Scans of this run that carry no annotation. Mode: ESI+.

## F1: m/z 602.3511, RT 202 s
<peaks>
217.0177 | 15%
219.1740 | 3%
221.1753 | 11%
250.1786 | 9%
266.1722 | 4%
384.1884 | 3%
408.3072 | 19%
482.2201 | 5%
585.3805 | 2%
602.3525 | 100%
</peaks>

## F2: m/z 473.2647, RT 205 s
<peaks>
59.0640 | 41%
116.9686 | 11%
195.0351 | 73%
237.0848 | 40%
279.0989 | 17%
413.2574 | 15%
473.2648 | 100%
</peaks>

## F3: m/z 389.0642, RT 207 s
<peaks>
116.9678 | 30%
134.9780 | 5%
152.9903 | 2%
195.0359 | 100%
329.0073 | 2%
329.2430 | 2%
371.0549 | 18%
389.0657 | 6%
</peaks>

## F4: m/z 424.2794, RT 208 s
<peaks>
89.0588 | 13%
133.0860 | 21%
149.0235 | 25%
239.1491 | 87%
323.2264 | 65%
325.2834 | 13%
341.2391 | 16%
407.2374 | 21%
407.3402 | 69%
424.2749 | 100%
</peaks>

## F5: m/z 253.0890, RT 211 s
<peaks>
59.0629 | 48%
88.9372 | 3%
116.9677 | 83%
116.9883 | 3%
134.9742 | 3%
134.9848 | 2%
152.9902 | 3%
195.0367 | 100%
236.1712 | 3%
253.0852 | 21%
</peaks>

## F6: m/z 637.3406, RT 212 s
<peaks>
165.0289 | 5%
337.0234 | 5%
353.1778 | 4%
393.0894 | 9%
525.1905 | 7%
525.2200 | 7%
581.2388 | 13%
581.2717 | 24%
628.9575 | 7%
637.3399 | 100%
</peaks>

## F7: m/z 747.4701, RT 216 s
<peaks>
177.0902 | 18%
276.0983 | 14%
400.1512 | 10%
438.2007 | 10%
506.1909 | 36%
562.2588 | 42%
618.3188 | 100%
674.3766 | 42%
730.4478 | 10%
747.4655 | 23%
</peaks>

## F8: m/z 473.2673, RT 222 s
<peaks>
59.0624 | 20%
116.9667 | 7%
195.0359 | 33%
201.0526 | 4%
237.0830 | 5%
279.0928 | 23%
293.0071 | 6%
412.9633 | 5%
456.1709 | 4%
473.2641 | 100%
</peaks>

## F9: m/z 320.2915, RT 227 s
<peaks>
98.9782 | 10%
123.0845 | 3%
158.9929 | 7%
200.0290 | 3%
241.9868 | 4%
267.1130 | 2%
285.1656 | 3%
285.2693 | 4%
303.1178 | 4%
320.2920 | 100%
</peaks>

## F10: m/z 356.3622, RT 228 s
<peaks>
59.0632 | 100%
161.0951 | 4%
249.1843 | 8%
253.1435 | 10%
298.3184 | 5%
305.1898 | 7%
339.2491 | 7%
339.2903 | 7%
339.3308 | 11%
356.3647 | 43%
</peaks>

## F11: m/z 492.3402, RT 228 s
<peaks>
116.9683 | 14%
195.0356 | 96%
251.0483 | 24%
307.1096 | 37%
363.1737 | 70%
419.2362 | 52%
457.3286 | 8%
457.3475 | 3%
475.2981 | 78%
492.3436 | 100%
</peaks>

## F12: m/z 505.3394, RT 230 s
<peaks>
59.0620 | 31%
133.0838 | 1%
195.0322 | 9%
338.2343 | 9%
391.3547 | 20%
429.3604 | 3%
444.9780 | 8%
447.3623 | 11%
505.3417 | 100%
</peaks>

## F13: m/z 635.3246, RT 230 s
<peaks>
163.1104 | 4%
219.1734 | 8%
223.0492 | 2%
241.1961 | 3%
277.1280 | 2%
361.1045 | 4%
467.1328 | 13%
523.2002 | 24%
579.2646 | 28%
635.3260 | 100%
</peaks>

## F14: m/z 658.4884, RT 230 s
<peaks>
89.0648 | 1%
133.0622 | 3%
177.0905 | 25%
178.1115 | 1%
195.0329 | 1%
459.2589 | 6%
459.2692 | 1%
598.4084 | 1%
658.4901 | 100%
</peaks>

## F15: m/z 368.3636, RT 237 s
<peaks>
59.0634 | 73%
101.0615 | 45%
159.1025 | 11%
310.3087 | 12%
333.2187 | 13%
340.2063 | 10%
351.2023 | 15%
351.2404 | 67%
351.2937 | 22%
368.3625 | 100%
</peaks>

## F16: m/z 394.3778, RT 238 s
<peaks>
59.0629 | 100%
59.0851 | 4%
195.1221 | 22%
232.9796 | 7%
273.1942 | 5%
292.9978 | 3%
359.2572 | 7%
377.2674 | 2%
377.3268 | 13%
394.3820 | 63%
</peaks>

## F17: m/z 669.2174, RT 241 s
<peaks>
59.0624 | 23%
195.0312 | 4%
195.0387 | 1%
609.3528 | 2%
652.3415 | 16%
669.2231 | 100%
</peaks>

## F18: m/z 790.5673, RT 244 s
<peaks>
155.1058 | 6%
381.2318 | 11%
383.2432 | 85%
399.2368 | 70%
441.2837 | 11%
525.3430 | 5%
541.3701 | 17%
553.3336 | 17%
772.5716 | 9%
790.5674 | 100%
</peaks>

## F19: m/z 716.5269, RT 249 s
<peaks>
149.0235 | 8%
167.0325 | 3%
177.0895 | 19%
279.1613 | 3%
326.3391 | 19%
391.2849 | 23%
503.2856 | 8%
565.3035 | 6%
681.4893 | 3%
716.5296 | 100%
</peaks>

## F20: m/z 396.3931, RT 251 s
<peaks>
59.0629 | 100%
71.0868 | 5%
101.0597 | 20%
113.1324 | 6%
149.0232 | 84%
249.0765 | 10%
261.1489 | 13%
379.2120 | 38%
379.2582 | 7%
396.3937 | 39%
</peaks>

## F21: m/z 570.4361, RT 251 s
<peaks>
133.0630 | 4%
133.0867 | 2%
177.0911 | 52%
371.2148 | 14%
489.4671 | 13%
517.4606 | 9%
535.4700 | 11%
553.3995 | 3%
553.4766 | 12%
570.4375 | 100%
</peaks>

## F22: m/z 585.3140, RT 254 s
<peaks>
116.9678 | 11%
134.9807 | 1%
152.9897 | 1%
195.0358 | 100%
299.1415 | 5%
585.3105 | 20%
</peaks>

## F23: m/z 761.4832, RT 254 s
<peaks>
179.1065 | 5%
184.0713 | 1%
203.1441 | 3%
219.1744 | 100%
632.3446 | 2%
688.4227 | 1%
744.4538 | 10%
744.4963 | 1%
759.0176 | 1%
761.4839 | 100%
</peaks>

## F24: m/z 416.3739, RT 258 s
<peaks>
199.0711 | 25%
255.1899 | 12%
299.1631 | 20%
319.2848 | 17%
356.1599 | 8%
381.3197 | 7%
399.2419 | 24%
399.2572 | 67%
399.3255 | 11%
416.3697 | 100%
</peaks>

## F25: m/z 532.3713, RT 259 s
<peaks>
116.9679 | 13%
195.0357 | 100%
351.2580 | 6%
352.2584 | 6%
352.2776 | 2%
370.2708 | 3%
411.2896 | 3%
412.2815 | 3%
452.3878 | 3%
532.3752 | 20%
</peaks>

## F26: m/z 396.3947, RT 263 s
<peaks>
59.0625 | 100%
101.0591 | 8%
113.1336 | 4%
149.0236 | 42%
249.0649 | 4%
261.1437 | 4%
336.0220 | 3%
379.2097 | 29%
379.2577 | 9%
396.3938 | 35%
</peaks>

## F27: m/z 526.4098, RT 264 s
<peaks>
89.0581 | 8%
133.0652 | 15%
133.0873 | 17%
177.0898 | 100%
189.0693 | 6%
195.0316 | 5%
221.1322 | 7%
327.1995 | 90%
491.4451 | 5%
509.3911 | 21%
</peaks>

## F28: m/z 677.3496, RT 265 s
<peaks>
59.0624 | 23%
184.0712 | 5%
339.3403 | 9%
617.1606 | 9%
617.1957 | 3%
677.3528 | 100%
</peaks>

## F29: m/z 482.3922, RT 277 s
<peaks>
89.0610 | 11%
133.0657 | 32%
133.0863 | 17%
177.0909 | 100%
283.1711 | 89%
422.3396 | 9%
441.2878 | 12%
441.3094 | 11%
465.3529 | 13%
465.3762 | 29%
</peaks>

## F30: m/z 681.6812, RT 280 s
<peaks>
59.0626 | 18%
60.0620 | 4%
344.3512 | 100%
383.2489 | 3%
552.3300 | 6%
621.3073 | 67%
621.3519 | 4%
636.3918 | 4%
664.4182 | 4%
664.4594 | 12%
</peaks>

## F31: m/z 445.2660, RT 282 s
<peaks>
59.0631 | 7%
164.9834 | 5%
178.9988 | 4%
194.9897 | 6%
195.0362 | 3%
247.0722 | 3%
261.0834 | 3%
427.2475 | 100%
428.3155 | 7%
445.2693 | 14%
</peaks>

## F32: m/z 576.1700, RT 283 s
<peaks>
277.2163 | 5%
299.0216 | 7%
315.0578 | 13%
415.1047 | 5%
463.0528 | 55%
479.0768 | 90%
497.0650 | 5%
520.1050 | 100%
559.4727 | 6%
576.1697 | 65%
</peaks>

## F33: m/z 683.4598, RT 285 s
<peaks>
500.4393 | 10%
509.1714 | 8%
510.1971 | 11%
511.1862 | 15%
567.2550 | 21%
622.3105 | 28%
623.3187 | 89%
624.4362 | 18%
662.7811 | 7%
683.4638 | 100%
</peaks>

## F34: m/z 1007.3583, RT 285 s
<peaks>
479.0809 | 9%
621.2915 | 2%
622.3153 | 3%
638.3221 | 1%
643.1020 | 1%
667.3963 | 1%
895.2284 | 50%
895.3004 | 1%
951.2916 | 23%
1007.3557 | 100%
</peaks>

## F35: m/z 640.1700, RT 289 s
<peaks>
336.1794 | 3%
454.1251 | 5%
455.1270 | 6%
509.1818 | 3%
510.1868 | 17%
511.1899 | 25%
566.2483 | 9%
567.2520 | 23%
622.3116 | 17%
623.3132 | 100%
</peaks>

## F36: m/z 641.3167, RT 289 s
<peaks>
280.1178 | 2%
455.1277 | 3%
456.1284 | 2%
510.1855 | 2%
511.1900 | 12%
512.1920 | 14%
567.2525 | 5%
568.2547 | 14%
623.3118 | 8%
624.3172 | 100%
</peaks>

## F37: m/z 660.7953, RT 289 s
<peaks>
184.0729 | 100%
509.2017 | 34%
660.7955 | 29%
</peaks>

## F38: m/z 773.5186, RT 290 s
<peaks>
184.0655 | 14%
184.0753 | 23%
191.1435 | 14%
219.1752 | 100%
621.3129 | 12%
622.3135 | 25%
622.3474 | 17%
639.3217 | 17%
713.1836 | 12%
773.5144 | 62%
</peaks>

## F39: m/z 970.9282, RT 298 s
<peaks>
271.2089 | 1%
350.3332 | 3%
509.1856 | 9%
565.2462 | 13%
621.3082 | 100%
622.3055 | 4%
638.3353 | 31%
683.2300 | 25%
776.5756 | 8%
970.9364 | 13%
</peaks>

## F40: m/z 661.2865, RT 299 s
<peaks>
184.0715 | 100%
601.4463 | 19%
622.3040 | 12%
626.4265 | 6%
644.3435 | 9%
</peaks>

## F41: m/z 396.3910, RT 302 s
<peaks>
59.0631 | 100%
101.0610 | 16%
113.1348 | 5%
149.0226 | 74%
249.0786 | 12%
261.1513 | 10%
351.2383 | 5%
379.2145 | 38%
379.2520 | 6%
396.3923 | 25%
</peaks>

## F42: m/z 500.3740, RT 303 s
<peaks>
59.0538 | 10%
117.0970 | 5%
175.1340 | 14%
196.9893 | 10%
233.1731 | 24%
465.2823 | 16%
483.2666 | 7%
483.3462 | 49%
483.3694 | 8%
500.3779 | 100%
</peaks>

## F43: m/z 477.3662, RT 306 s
<peaks>
59.0631 | 39%
59.0725 | 7%
116.9676 | 2%
477.3647 | 100%
</peaks>

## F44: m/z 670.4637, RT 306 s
<peaks>
119.0855 | 26%
239.2402 | 21%
385.2897 | 30%
385.3040 | 11%
501.3531 | 38%
519.3706 | 78%
625.4368 | 29%
653.4294 | 19%
653.4551 | 50%
670.4610 | 100%
</peaks>

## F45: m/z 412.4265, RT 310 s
<peaks>
59.0642 | 63%
87.0449 | 18%
117.0887 | 13%
232.9786 | 12%
293.0030 | 33%
310.9751 | 23%
395.2582 | 40%
395.2986 | 12%
395.3204 | 16%
412.4254 | 100%
</peaks>

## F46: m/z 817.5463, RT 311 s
<peaks>
163.1114 | 8%
219.1742 | 24%
470.2271 | 9%
526.2961 | 8%
576.2680 | 19%
632.3325 | 29%
688.3979 | 69%
744.4575 | 27%
800.5247 | 11%
817.5441 | 100%
</peaks>

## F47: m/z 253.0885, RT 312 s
<peaks>
59.0630 | 41%
88.9375 | 3%
114.9498 | 2%
116.9683 | 64%
134.9792 | 5%
152.9911 | 3%
195.0364 | 100%
236.1709 | 1%
253.0900 | 10%
</peaks>

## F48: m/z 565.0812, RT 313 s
<peaks>
116.9689 | 3%
195.0353 | 31%
268.9517 | 3%
310.9959 | 5%
329.0044 | 16%
353.0456 | 3%
371.0537 | 100%
509.1824 | 2%
565.0833 | 10%
</peaks>

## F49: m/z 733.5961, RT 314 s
<peaks>
184.0729 | 32%
675.5413 | 100%
733.5953 | 16%
</peaks>

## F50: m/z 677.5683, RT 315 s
<peaks>
124.9996 | 2%
184.0733 | 100%
185.0762 | 30%
186.0775 | 13%
659.5407 | 3%
675.3722 | 1%
</peaks>

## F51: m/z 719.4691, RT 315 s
<peaks>
184.0729 | 18%
203.1476 | 3%
219.1729 | 100%
484.2787 | 3%
496.2793 | 11%
616.4144 | 6%
646.3888 | 16%
702.4469 | 74%
719.4764 | 57%
</peaks>

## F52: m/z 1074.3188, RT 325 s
<peaks>
540.4801 | 8%
541.4788 | 5%
664.4634 | 18%
665.4704 | 11%
701.5558 | 4%
723.5387 | 100%
724.5430 | 56%
725.5454 | 1%
726.5817 | 1%
1074.3175 | 64%
</peaks>

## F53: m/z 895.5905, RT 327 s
<peaks>
184.0732 | 17%
701.5588 | 100%
895.5872 | 16%
</peaks>

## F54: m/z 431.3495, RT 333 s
<peaks>
116.9677 | 15%
134.9779 | 6%
151.0759 | 5%
165.0899 | 7%
166.0958 | 9%
167.0710 | 18%
195.0361 | 62%
207.1023 | 7%
237.0829 | 100%
413.3441 | 4%
</peaks>

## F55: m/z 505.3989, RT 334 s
<peaks>
59.0629 | 59%
342.8717 | 2%
444.9612 | 1%
444.9845 | 3%
470.3688 | 5%
470.3920 | 1%
505.4001 | 100%
</peaks>

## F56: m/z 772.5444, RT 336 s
<peaks>
86.0972 | 1%
184.0730 | 14%
529.4785 | 1%
560.9595 | 1%
652.4680 | 1%
653.4627 | 1%
653.4954 | 1%
712.5451 | 11%
713.4443 | 1%
772.5466 | 100%
</peaks>

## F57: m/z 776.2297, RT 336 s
<peaks>
184.0733 | 41%
281.0495 | 22%
341.0209 | 19%
355.0688 | 37%
371.0995 | 37%
429.0879 | 19%
445.1268 | 22%
593.4520 | 22%
717.4479 | 23%
776.2341 | 100%
</peaks>

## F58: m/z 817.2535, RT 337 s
<peaks>
59.0629 | 13%
179.1064 | 19%
195.0352 | 12%
219.1760 | 48%
470.2303 | 21%
688.3940 | 12%
758.4397 | 13%
800.5198 | 68%
804.5606 | 12%
817.2610 | 100%
</peaks>

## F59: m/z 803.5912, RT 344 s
<peaks>
203.1431 | 2%
204.1470 | 2%
219.1749 | 100%
220.1782 | 79%
221.1808 | 18%
730.4706 | 3%
786.5311 | 27%
800.9734 | 1%
</peaks>

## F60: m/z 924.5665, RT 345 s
<peaks>
184.0733 | 10%
730.5367 | 100%
924.5611 | 24%
</peaks>

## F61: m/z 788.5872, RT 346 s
<peaks>
184.0732 | 14%
594.4821 | 3%
730.5345 | 100%
788.5914 | 24%
</peaks>

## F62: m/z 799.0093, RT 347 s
<peaks>
86.0979 | 3%
184.0734 | 100%
217.0161 | 41%
411.0453 | 4%
781.6434 | 15%
</peaks>

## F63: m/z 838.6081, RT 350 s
<peaks>
184.0735 | 11%
780.5541 | 100%
838.6086 | 18%
</peaks>

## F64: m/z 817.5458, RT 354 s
<peaks>
179.1067 | 7%
184.0732 | 9%
219.1748 | 38%
632.3270 | 4%
688.4056 | 5%
744.4517 | 11%
758.5499 | 11%
759.5639 | 64%
800.5120 | 5%
817.5369 | 100%
</peaks>

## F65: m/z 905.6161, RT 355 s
<peaks>
341.3048 | 3%
342.3077 | 3%
627.5332 | 17%
628.5378 | 100%
888.5641 | 20%
</peaks>

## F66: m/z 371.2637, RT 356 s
<peaks>
116.9707 | 9%
129.0553 | 5%
162.9457 | 45%
222.0164 | 6%
264.2713 | 80%
268.2669 | 91%
362.2592 | 100%
</peaks>

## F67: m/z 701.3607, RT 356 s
<peaks>
184.0745 | 100%
683.5430 | 6%
</peaks>

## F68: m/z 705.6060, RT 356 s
<peaks>
86.0986 | 2%
125.0009 | 3%
184.0744 | 100%
185.0776 | 40%
186.0787 | 17%
687.5693 | 5%
703.3179 | 3%
</peaks>

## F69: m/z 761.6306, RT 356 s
<peaks>
184.0739 | 26%
703.5730 | 100%
761.6239 | 11%
</peaks>

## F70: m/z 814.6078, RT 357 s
<peaks>
184.0740 | 13%
756.5535 | 100%
814.6025 | 14%
</peaks>

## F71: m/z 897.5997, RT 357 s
<peaks>
184.0742 | 19%
685.5779 | 1%
701.3012 | 1%
703.5737 | 100%
897.5994 | 15%
</peaks>

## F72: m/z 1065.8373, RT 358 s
<peaks>
184.0731 | 19%
542.4814 | 2%
666.4779 | 14%
703.5701 | 100%
704.5598 | 3%
704.5826 | 13%
725.5545 | 55%
726.5712 | 3%
780.5271 | 6%
1065.8478 | 27%
</peaks>

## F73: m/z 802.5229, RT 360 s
<peaks>
184.0741 | 36%
219.1745 | 23%
220.1783 | 10%
597.4872 | 9%
619.4689 | 100%
743.4614 | 93%
744.5529 | 75%
780.5519 | 54%
781.5561 | 38%
782.5668 | 5%
</peaks>

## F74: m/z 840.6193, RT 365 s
<peaks>
184.0741 | 13%
782.5676 | 100%
840.6117 | 17%
</peaks>

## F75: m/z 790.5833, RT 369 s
<peaks>
184.0733 | 19%
369.3516 | 23%
404.3874 | 7%
649.5196 | 3%
731.4612 | 1%
732.5515 | 100%
756.5504 | 2%
757.5556 | 1%
790.5833 | 35%
</peaks>

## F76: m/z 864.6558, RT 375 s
<peaks>
184.0730 | 10%
806.5674 | 100%
</peaks>

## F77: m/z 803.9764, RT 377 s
<peaks>
184.0728 | 55%
185.0757 | 4%
496.3373 | 1%
621.4820 | 5%
745.4741 | 6%
758.5656 | 17%
759.5667 | 1%
782.5646 | 100%
783.5685 | 94%
784.5714 | 21%
</peaks>

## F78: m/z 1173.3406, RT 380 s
<peaks>
184.0732 | 7%
758.5692 | 21%
759.5638 | 3%
780.5467 | 2%
782.5676 | 100%
783.5703 | 14%
804.5483 | 5%
805.5469 | 4%
806.5638 | 17%
1173.3313 | 5%
</peaks>

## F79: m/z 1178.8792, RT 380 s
<peaks>
184.0731 | 8%
758.5684 | 60%
759.5697 | 30%
760.5757 | 2%
782.5682 | 100%
783.5718 | 51%
784.5739 | 4%
806.5675 | 3%
807.5677 | 2%
808.5828 | 2%
</peaks>

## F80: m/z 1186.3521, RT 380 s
<peaks>
184.0720 | 13%
758.5668 | 44%
759.5695 | 13%
782.5643 | 100%
783.5685 | 31%
806.5433 | 7%
806.5692 | 9%
807.5715 | 11%
808.5807 | 37%
832.5790 | 36%
</peaks>

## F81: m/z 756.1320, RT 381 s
<peaks>
125.0032 | 2%
184.0732 | 100%
</peaks>

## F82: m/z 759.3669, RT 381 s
<peaks>
86.0979 | 4%
124.9999 | 9%
184.0728 | 100%
184.9613 | 5%
185.0755 | 32%
496.3379 | 3%
497.3426 | 3%
503.3325 | 1%
576.5060 | 2%
757.1345 | 15%
</peaks>

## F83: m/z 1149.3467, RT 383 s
<peaks>
184.0728 | 8%
758.5680 | 100%
759.5712 | 13%
780.5485 | 3%
781.5517 | 2%
782.5676 | 49%
783.5696 | 6%
1149.3406 | 2%
</peaks>

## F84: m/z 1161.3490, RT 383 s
<peaks>
184.0728 | 10%
758.5673 | 72%
759.5726 | 12%
780.5480 | 7%
781.5459 | 5%
782.5655 | 100%
783.5698 | 12%
804.5498 | 4%
806.5687 | 11%
1161.3433 | 8%
</peaks>

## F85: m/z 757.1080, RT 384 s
<peaks>
125.0004 | 2%
184.0725 | 100%
185.0750 | 10%
186.0767 | 3%
754.5441 | 1%
</peaks>

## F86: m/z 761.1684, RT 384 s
<peaks>
86.0971 | 1%
124.9994 | 3%
184.0729 | 100%
185.0757 | 31%
186.0771 | 16%
187.0803 | 1%
758.1314 | 2%
</peaks>

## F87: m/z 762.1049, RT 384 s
<peaks>
86.0972 | 2%
125.0003 | 3%
184.0727 | 100%
185.0757 | 41%
186.0771 | 33%
187.0801 | 5%
758.5721 | 3%
759.5769 | 3%
</peaks>

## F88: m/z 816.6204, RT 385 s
<peaks>
184.0727 | 17%
758.5670 | 100%
782.5640 | 1%
783.5701 | 1%
806.5675 | 1%
807.5657 | 1%
808.5803 | 15%
809.5865 | 1%
816.6118 | 19%
</peaks>

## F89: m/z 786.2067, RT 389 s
<peaks>
86.0973 | 2%
124.9997 | 3%
184.0732 | 100%
185.0762 | 23%
186.0773 | 5%
746.5680 | 3%
783.0681 | 2%
784.0601 | 2%
784.5814 | 1%
</peaks>

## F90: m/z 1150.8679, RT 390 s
<peaks>
184.0723 | 11%
758.5677 | 100%
759.5696 | 51%
760.5738 | 5%
782.5706 | 2%
783.5605 | 1%
783.5847 | 2%
784.5806 | 50%
785.5848 | 27%
786.5974 | 2%
</peaks>

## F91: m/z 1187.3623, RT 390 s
<peaks>
184.0724 | 16%
758.5655 | 39%
759.5706 | 13%
782.5667 | 31%
784.5798 | 73%
785.5820 | 25%
806.5654 | 22%
808.5788 | 100%
809.5850 | 26%
1187.3540 | 16%
</peaks>

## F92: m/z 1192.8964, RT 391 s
<peaks>
184.0729 | 9%
758.5656 | 51%
759.5691 | 25%
782.5655 | 15%
783.5708 | 11%
784.5810 | 100%
785.5851 | 40%
786.5873 | 4%
808.5813 | 48%
809.5869 | 28%
</peaks>

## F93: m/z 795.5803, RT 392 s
<peaks>
184.0738 | 18%
579.5331 | 100%
623.4990 | 6%
747.4941 | 8%
778.5601 | 11%
784.5838 | 52%
785.5838 | 12%
786.5866 | 7%
787.5911 | 8%
795.5810 | 45%
</peaks>

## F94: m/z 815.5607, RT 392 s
<peaks>
184.0742 | 13%
504.3428 | 4%
674.4391 | 3%
757.5604 | 3%
784.5918 | 7%
785.5805 | 2%
787.4713 | 2%
806.5516 | 5%
808.5862 | 9%
815.5602 | 100%
</peaks>

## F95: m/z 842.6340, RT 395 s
<peaks>
184.0728 | 11%
784.5818 | 100%
842.6346 | 14%
</peaks>

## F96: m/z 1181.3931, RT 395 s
<peaks>
184.0720 | 11%
758.5632 | 47%
759.5698 | 40%
760.5709 | 15%
784.5815 | 100%
785.5813 | 98%
786.5892 | 30%
796.5833 | 2%
808.5801 | 5%
809.5868 | 3%
</peaks>

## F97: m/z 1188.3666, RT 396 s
<peaks>
184.0729 | 8%
772.5836 | 4%
784.5824 | 100%
785.5813 | 23%
786.5938 | 4%
806.5648 | 5%
807.5685 | 4%
808.5811 | 49%
809.5872 | 10%
1188.3591 | 5%
</peaks>

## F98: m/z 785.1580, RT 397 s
<peaks>
86.0975 | 3%
124.9999 | 5%
184.0728 | 100%
185.0759 | 16%
496.3379 | 1%
767.5732 | 1%
782.0643 | 2%
783.0638 | 5%
</peaks>

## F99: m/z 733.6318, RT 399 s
<peaks>
124.9992 | 2%
184.0734 | 100%
185.0760 | 29%
186.0775 | 11%
715.5984 | 4%
731.2621 | 2%
</peaks>

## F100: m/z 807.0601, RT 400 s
<peaks>
184.0729 | 100%
185.0759 | 7%
623.4976 | 20%
624.5038 | 10%
747.4924 | 20%
748.4949 | 9%
784.5873 | 52%
785.5876 | 77%
786.5918 | 39%
787.6006 | 7%
</peaks>

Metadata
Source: Homo sapiens
Treatment: before aromatase inhibitor therapy
Method: positive mode
Clinical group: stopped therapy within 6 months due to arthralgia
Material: serum
Time: baseline
Data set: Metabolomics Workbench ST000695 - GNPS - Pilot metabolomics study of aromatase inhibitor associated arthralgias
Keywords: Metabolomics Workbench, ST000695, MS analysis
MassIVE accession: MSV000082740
